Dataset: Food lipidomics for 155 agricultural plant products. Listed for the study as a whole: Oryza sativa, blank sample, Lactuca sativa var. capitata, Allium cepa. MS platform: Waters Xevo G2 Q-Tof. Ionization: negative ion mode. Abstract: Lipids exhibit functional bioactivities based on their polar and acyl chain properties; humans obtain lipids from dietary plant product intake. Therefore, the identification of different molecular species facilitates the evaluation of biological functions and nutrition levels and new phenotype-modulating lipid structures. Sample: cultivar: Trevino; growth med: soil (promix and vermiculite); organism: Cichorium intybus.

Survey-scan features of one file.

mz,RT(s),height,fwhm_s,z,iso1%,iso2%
887.652,350,4.2e2,2,-,-,-
897.687,350,6.2e2,2,-,-,-
1081.757,350,4.4e2,1,-,-,-
898.644,350,4.0e2,2,-,-,-
747.648,350,3.1e2,2,-,-,-
912.663,350,2.3e2,4,-,-,-
322.712,350,1.6e2,2,-,-,-
565.509,351,3.2e2,2,-,-,-
146.879,351,1.8e2,3,-,-,-
859.647,351,5.4e2,2,-,-,-
884.646,351,5.2e2,4,-,-,-
901.558,351,4.0e2,5,1,69,-
872.644,351,6.9e2,2,-,-,-
730.646,351,5.2e2,3,-,-,-
855.598,351,1.8e2,2,-,-,-
901.725,351,4.9e2,2,-,-,-
890.689,351,3.9e2,4,-,-,-
768.658,351,3.7e2,3,-,-,-
766.671,351,3.2e2,3,-,-,-
101.935,351,2.7e2,3,-,-,-
875.636,351,2.2e2,2,-,-,-
900.650,351,1.8e2,5,-,-,-
939.551,352,4.8e2,5,-,-,-
796.641,352,2.5e2,3,-,-,-
968.612,352,2.1e2,3,-,-,-
952.725,352,5.6e2,4,-,-,-
885.643,352,5.0e2,2,-,-,-
144.879,352,3.8e2,17,-,-,-
898.620,352,3.2e2,2,-,-,-
854.608,352,1.7e2,2,-,-,-
1247.160,352,2.9e2,2,-,-,-
721.612,352,6.3e2,3,-,-,-
696.474,352,3.6e2,9,-,-,-
847.617,352,3.6e2,2,1,82,-
770.645,352,3.5e2,4,-,-,-
663.426,352,2.4e2,1,-,-,-
886.656,353,5.1e2,4,-,-,-
891.689,353,2.3e2,1,-,-,-
953.742,353,2.2e2,3,-,-,-
791.432,353,1.7e2,2,-,-,-
